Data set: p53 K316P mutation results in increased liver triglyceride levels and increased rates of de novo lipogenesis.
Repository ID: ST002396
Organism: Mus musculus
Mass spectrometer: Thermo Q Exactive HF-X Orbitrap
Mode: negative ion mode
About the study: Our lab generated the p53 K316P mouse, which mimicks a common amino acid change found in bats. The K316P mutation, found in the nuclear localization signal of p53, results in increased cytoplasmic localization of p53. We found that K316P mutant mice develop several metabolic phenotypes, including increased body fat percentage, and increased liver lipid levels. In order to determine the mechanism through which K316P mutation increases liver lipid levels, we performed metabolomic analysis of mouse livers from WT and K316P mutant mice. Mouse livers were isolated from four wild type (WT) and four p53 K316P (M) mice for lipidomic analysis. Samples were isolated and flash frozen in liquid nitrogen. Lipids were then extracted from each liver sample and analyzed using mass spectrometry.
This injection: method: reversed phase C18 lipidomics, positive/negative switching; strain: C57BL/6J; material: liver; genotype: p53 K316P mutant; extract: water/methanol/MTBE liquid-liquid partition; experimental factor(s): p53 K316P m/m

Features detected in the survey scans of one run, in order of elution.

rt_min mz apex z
0.14 540.0890 1.3e5 -
0.14 500.0421 6.9e4 -
0.18 1051.0756 7.5e4 -
0.19 863.5799 9.4e4 -
0.19 381.2317 7.2e4 -
0.21 300.9915 7.0e4 -
0.23 249.9780 9.1e4 -
0.28 1800.1206 2.1e5 -
0.28 525.0184 1.2e5 -
0.30 1217.8370 1.1e5 -
0.30 218.7516 9.1e4 -
0.30 228.9463 7.5e4 -
0.31 391.0006 8.8e4 -
0.33 1198.8192 9.8e4 -
0.33 257.0045 9.0e4 -
0.35 218.7455 2.5e5 -
0.36 862.6228 3.8e5 -
0.40 1185.8332 1.2e5 -
0.40 336.8590 9.8e4 -
0.41 1765.9471 1.4e5 -
0.43 327.0058 1.1e5 -
0.43 440.9998 8.1e4 -
0.48 862.5854 3.1e5 -
0.48 862.5260 1.3e5 -
0.48 286.9932 9.1e4 -
0.48 221.8423 5.7e4 -
0.50 648.0450 9.9e4 -
0.50 861.5961 9.8e4 -
0.50 340.2039 9.3e4 -
0.51 206.9724 1.4e5 -
0.51 312.1723 8.9e4 -
0.53 218.7412 2.2e5 -
0.55 267.1441 9.3e4 -
0.55 381.2320 7.8e4 -
0.56 863.5969 1.6e5 -
0.56 266.9865 8.2e4 -
0.56 218.9882 7.1e4 -
0.56 339.0065 6.1e4 -
0.60 294.1828 7.1e4 -
0.63 542.0893 1.5e5 -
0.63 862.5606 7.6e4 -
0.63 318.9823 7.0e4 -
0.68 1466.9687 1.0e5 -
0.68 228.9463 8.7e4 -
0.68 279.1637 7.3e4 -
0.69 1228.8293 9.9e4 -
0.71 863.5546 3.4e5 1
0.71 1217.8313 1.2e5 -
0.71 683.0451 1.1e5 -
0.71 242.9865 1.0e5 -
0.71 401.0040 6.7e4 -
0.72 609.0355 7.6e4 -
0.74 321.2109 1.4e5 -
0.76 648.0465 1.2e5 -
0.76 500.0424 9.3e4 -
0.76 483.0080 8.3e4 -
0.78 1198.8192 1.3e5 -
0.80 219.8451 8.4e4 -
0.81 497.0959 9.4e4 -
0.81 257.0289 9.3e4 -
0.83 332.9978 8.6e4 -
0.83 258.0254 6.9e4 -
0.86 461.0037 7.3e4 -
0.89 327.0057 9.5e4 -
0.89 284.0202 8.1e4 -
0.91 864.5150 1.4e5 -
0.92 254.9864 8.3e4 -
0.94 257.0043 7.1e4 -
0.96 300.9916 9.2e4 -
0.98 294.1829 1.0e5 -
0.99 1265.9806 1.2e5 -
0.99 498.0431 7.9e4 -
1.01 331.0221 8.9e4 -
1.01 669.0193 6.3e4 -
1.05 218.7382 2.6e5 -
1.05 440.9993 9.9e4 -
1.05 579.0511 9.6e4 -
1.07 341.0046 7.0e4 -
1.09 862.5215 1.0e5 -
1.11 381.2323 8.4e4 -
1.13 665.2153 2.3e5 -
1.13 545.1733 1.4e5 -
1.13 565.0492 1.1e5 -
1.13 525.0175 8.4e4 -
1.13 268.9854 8.0e4 -
1.16 293.0492 9.2e5 -
1.16 243.0623 2.4e5 -
1.16 598.2468 2.0e5 -
1.16 517.2845 1.3e5 -
1.18 264.9345 6.7e5 -
1.18 347.0599 6.1e5 -
1.21 862.5952 3.8e5 -
1.23 366.1094 1.7e5 -
1.23 375.1818 1.7e5 -
1.23 306.0769 1.3e5 -
1.23 214.1446 1.2e5 -
1.23 228.1604 1.1e5 -
1.23 613.2640 9.4e4 -
1.25 615.3079 3.4e5 1
1.25 377.1976 3.1e5 -
1.25 533.3130 2.8e5 -
1.25 242.1762 2.3e5 -
1.25 498.3444 1.3e5 -
1.25 545.2759 6.5e4 -
1.27 367.1057 6.6e5 1
1.27 329.0428 2.5e5 -
1.27 269.0881 1.5e5 -
1.27 601.2997 9.2e4 -
1.30 277.0739 2.4e5 -
1.32 558.0651 1.7e5 -
1.32 408.2848 9.1e4 -
1.32 314.9873 6.2e4 -
1.34 1198.8199 7.9e4 -
1.36 501.3231 1.4e5 -
1.36 292.2286 1.3e5 -
1.36 374.2561 1.1e5 -
1.36 297.2439 7.0e4 -
1.38 499.3095 1.2e5 -
1.38 279.1637 8.1e4 -
1.38 498.0421 8.1e4 -
1.38 360.9910 7.6e4 -
1.40 407.2808 2.8e5 -
1.40 376.2711 1.8e5 -
1.40 329.2338 1.5e5 -
1.40 319.2031 1.3e5 -
1.40 1217.8313 9.2e4 -
1.40 473.0045 8.4e4 -
1.40 262.0752 7.3e4 -
1.43 497.1680 1.3e5 -
1.45 322.9938 8.1e4 -
1.45 392.9981 7.5e4 -
1.47 218.7432 2.0e5 -
1.47 862.5411 1.4e5 -
1.47 311.2231 1.3e5 -
1.47 454.0368 1.0e5 -
1.47 356.2448 7.8e4 -
1.49 374.2450 2.2e5 -
1.49 334.9941 8.6e4 -
1.49 442.3179 5.9e4 -
1.51 308.2236 9.5e4 -
1.51 350.9886 8.2e4 -
1.51 326.2340 6.8e4 -
1.53 331.2492 1.3e5 -
1.53 529.3869 9.3e4 -
1.53 358.2605 9.2e4 -
1.55 340.2035 1.2e5 -
1.55 468.3336 7.8e4 -
1.57 456.3337 1.9e5 -
1.57 864.5129 1.1e5 -
1.57 498.0426 9.5e4 -
1.59 313.2388 2.4e5 -
1.59 500.3598 1.2e5 -
1.59 220.9841 5.8e4 -
1.59 354.9816 5.3e4 -
1.62 314.9876 1.1e5 -
1.62 235.9259 8.8e4 -
1.62 368.9972 6.6e4 -
1.62 250.9360 5.8e4 -
1.64 482.3492 1.7e5 -
1.64 218.7462 1.4e5 -
1.64 861.6118 1.2e5 -
1.64 305.2237 1.1e5 -
1.64 246.9998 1.0e5 -
1.64 509.0051 1.0e5 -
1.64 298.9934 8.4e4 -
1.64 559.0383 8.0e4 -
1.64 390.2403 7.4e4 -
1.64 316.9840 7.4e4 -
1.64 320.9973 7.3e4 -
1.66 622.4812 1.1e5 -
1.66 248.9960 8.7e4 -
1.66 487.0209 8.0e4 -
1.66 505.0110 8.0e4 -
1.66 305.0025 6.9e4 -
1.68 309.1744 6.2e5 1
1.68 470.3490 4.8e5 -
1.68 1216.8308 1.5e5 1
1.68 497.0959 9.0e4 -
1.68 416.9987 8.9e4 -
1.68 445.0104 7.2e4 -
1.70 360.2761 2.3e5 -
1.70 431.1844 1.9e5 -
1.72 862.6212 3.6e5 1
1.72 257.0043 1.3e5 -
1.72 444.9924 5.9e4 -
1.74 452.9981 8.8e4 -
1.74 396.9912 8.2e4 -
1.77 423.0076 1.3e5 -
1.77 297.2436 1.2e5 -
1.77 339.0071 9.1e4 -
1.77 336.9913 8.3e4 -
1.77 417.0171 6.1e4 -
1.79 385.0100 8.9e4 -
1.79 342.9995 7.1e4 -
1.81 297.1531 8.3e5 1
1.81 353.2006 4.3e5 1
1.81 636.4960 1.5e5 -
1.81 324.9907 1.4e5 -
1.81 387.0255 1.1e5 -
1.81 408.9916 1.0e5 -
1.81 281.0025 8.8e4 -
1.81 458.9889 6.4e4 -
1.81 331.0003 6.0e4 -
1.83 397.2269 2.9e5 -
1.83 441.2531 1.9e5 -
1.83 327.0060 1.1e5 -
1.83 232.9842 9.0e4 -
1.83 512.9976 7.3e4 -
1.85 218.7408 2.2e5 -
1.85 368.9977 1.1e5 -
1.85 431.0136 8.0e4 -
1.85 430.9946 7.4e4 -
1.87 471.3525 1.6e5 -
1.87 1228.8319 1.1e5 -
1.87 411.0066 9.2e4 -
1.87 420.9908 7.6e4 -
1.87 400.9856 6.3e4 -
1.89 451.0014 7.8e4 -
1.89 1202.8408 7.2e4 -
1.92 294.1829 2.0e5 -
1.92 204.9891 9.8e4 -
1.92 380.9973 8.8e4 -
1.92 468.9924 5.5e4 -
1.94 277.1845 3.3e5 -
1.94 1185.8344 1.4e5 -
1.94 447.0077 9.7e4 -
1.94 437.0228 7.7e4 -
1.96 315.2542 2.9e5 -
1.96 459.0990 1.9e5 -
1.96 864.5422 1.5e5 -
1.96 300.9915 1.2e5 -
1.96 648.0472 1.0e5 -
1.96 515.0147 9.0e4 -
1.96 233.1545 8.3e4 -
1.96 318.9999 8.1e4 -
1.96 435.0071 7.9e4 -
1.96 344.9975 7.6e4 -
1.96 513.0172 7.1e4 -
1.98 293.1795 1.1e6 -
1.98 484.3649 7.3e5 1
1.98 279.1638 1.9e5 -
1.98 381.2322 1.7e5 -
1.98 264.9908 1.4e5 -
1.98 235.9261 1.2e5 -
1.98 295.2281 1.1e5 -
1.98 375.0061 6.5e4 -
2.00 457.1017 2.5e5 -
2.00 586.3164 1.6e5 -
2.00 373.0103 1.2e5 -
2.00 473.0044 1.0e5 -
2.02 337.2058 2.3e5 -
2.02 1075.0742 1.1e5 -
2.02 379.0008 8.4e4 -
2.02 669.0505 7.2e4 -
2.04 425.2585 1.5e5 -
2.04 341.0039 1.4e5 -
2.04 418.9949 1.1e5 -
2.04 314.9874 9.6e4 -
2.04 432.2215 9.1e4 -
2.04 316.2576 7.8e4 -
2.04 353.0043 7.6e4 -
2.07 242.9863 1.5e5 -
2.07 246.9998 1.3e5 -
2.07 316.9839 1.1e5 -
2.07 342.9998 8.6e4 -
2.07 403.0008 8.5e4 -
2.07 322.9934 7.8e4 -
2.08 862.5830 3.1e5 -
2.08 555.2732 2.2e5 -
2.08 562.3160 1.8e5 -
2.08 405.2607 1.0e5 -
2.08 284.0199 9.7e4 -
2.08 346.9942 8.7e4 -
2.08 401.0039 8.1e4 -
2.08 340.9836 7.7e4 -
2.11 619.2898 4.4e5 1
2.11 291.2003 4.2e5 -
2.11 397.0104 8.6e4 -
2.13 267.1440 1.5e5 -
2.13 525.0178 1.2e5 -
2.13 310.1773 1.1e5 -
2.13 259.0011 9.2e4 -
2.13 376.9859 8.9e4 -
2.13 479.0133 8.5e4 -
2.13 770.0773 6.9e4 -
2.15 863.5273 4.4e5 -
2.15 596.3348 3.8e5 1
2.15 498.3806 1.4e5 -
2.15 421.2268 1.3e5 -
2.15 292.1318 1.1e5 -
2.15 374.9883 8.0e4 -
2.17 326.1880 3.8e5 -
2.17 413.0039 1.2e5 -
2.17 487.0201 1.1e5 -
2.17 323.0129 1.0e5 -
2.17 430.9946 1.0e5 -
2.17 630.0436 9.8e4 -
2.17 648.0447 7.9e4 -
2.17 276.9912 7.5e4 -
2.19 361.2024 2.1e5 -
2.19 347.0126 1.3e5 -
2.19 502.2944 1.3e5 -
2.19 327.1803 1.1e5 -
2.19 463.0020 9.5e4 -
2.19 292.9836 9.1e4 -
2.19 415.0017 8.7e4 -
2.19 372.9917 7.9e4 -
2.22 653.3030 1.7e5 -
2.22 1265.9815 1.4e5 -
2.22 483.0075 1.1e5 -
2.22 1566.9645 1.0e5 -
2.22 683.0437 9.5e4 -
2.22 312.2546 9.3e4 -
2.22 443.0123 8.4e4 -
2.22 331.0004 7.5e4 -
2.24 218.7444 1.5e5 -
2.24 454.0363 1.1e5 -
2.24 338.9880 1.1e5 -
2.24 437.0036 7.4e4 -
2.26 302.0308 1.5e5 -
2.26 204.9890 1.1e5 -
2.26 336.9905 7.5e4 -
2.26 326.9884 7.4e4 -
2.28 485.3490 1.1e5 -
2.28 387.0256 1.1e5 -
2.28 680.0348 9.3e4 -
2.28 452.9988 9.2e4 -
2.28 468.9912 8.3e4 -
2.28 310.9941 6.6e4 -
2.31 327.2332 2.2e5 -
2.31 507.2738 1.2e5 -
2.31 240.9897 7.5e4 -
2.33 350.9885 1.2e5 -
2.33 498.0421 1.2e5 -
2.33 216.9891 1.2e5 -
2.33 290.9870 9.3e4 -
2.33 382.9948 8.1e4 -
2.35 356.9975 1.3e5 -
2.35 1799.1146 1.1e5 -
2.35 406.9950 9.5e4 -
2.37 656.3196 1.1e5 -
2.37 408.9914 9.8e4 -
2.37 282.9814 9.0e4 -
2.37 442.9941 8.9e4 -
2.40 370.9946 1.0e5 -
2.40 298.9935 1.0e5 -
2.40 375.0055 8.6e4 -
2.40 425.0038 8.2e4 -
2.40 348.9915 7.1e4 -
2.42 1800.1186 1.4e5 -
2.42 353.0041 8.8e4 -
2.42 248.9959 8.0e4 -
2.44 305.0228 1.6e5 -
2.47 303.2332 6.2e5 1
2.47 236.9956 1.3e5 -
2.47 1202.8401 1.1e5 -
2.49 305.2159 2.3e5 -
2.49 401.0037 7.6e4 -
2.51 478.2944 5.2e5 1
2.51 538.3156 5.1e5 1
2.51 540.0894 1.5e5 -
2.51 294.1829 1.2e5 -
2.51 257.0289 1.0e5 -
2.51 320.9977 7.9e4 -
2.51 461.0041 7.5e4 -
2.51 354.2038 7.4e4 -
2.54 1083.6639 1.1e5 -
2.54 437.0234 1.0e5 -
2.54 413.0039 9.6e4 -
2.54 683.0442 9.2e4 -
2.54 324.9907 9.0e4 -
2.54 267.1438 8.8e4 -
2.54 469.0106 8.6e4 -
2.56 279.2331 9.0e5 1
2.56 863.5073 3.2e5 -
2.56 632.3191 2.2e5 -
2.56 304.9837 1.5e5 -
2.56 398.9874 9.5e4 -
2.56 452.9976 6.5e4 -
2.58 295.2279 1.3e5 -
2.58 861.6119 1.2e5 -
2.58 604.2341 1.1e5 -
2.58 433.0105 9.6e4 -
2.58 228.9456 7.1e4 -
2.60 653.3025 1.6e5 -
2.60 497.0958 1.1e5 -
2.60 455.0139 8.2e4 -
2.62 450.2631 2.1e5 -
2.65 297.2436 2.4e5 -
2.65 526.2944 1.2e5 -
2.65 454.9949 6.9e4 -
2.67 358.9942 7.9e4 -
2.72 476.2784 6.2e5 -
2.72 340.2034 2.4e5 -
2.72 370.9943 7.6e4 -
2.74 302.0306 1.3e5 -
2.76 278.9865 7.0e4 -
2.79 339.2001 1.0e6 -
2.79 1198.8205 1.1e5 -
2.81 267.1439 1.0e5 -
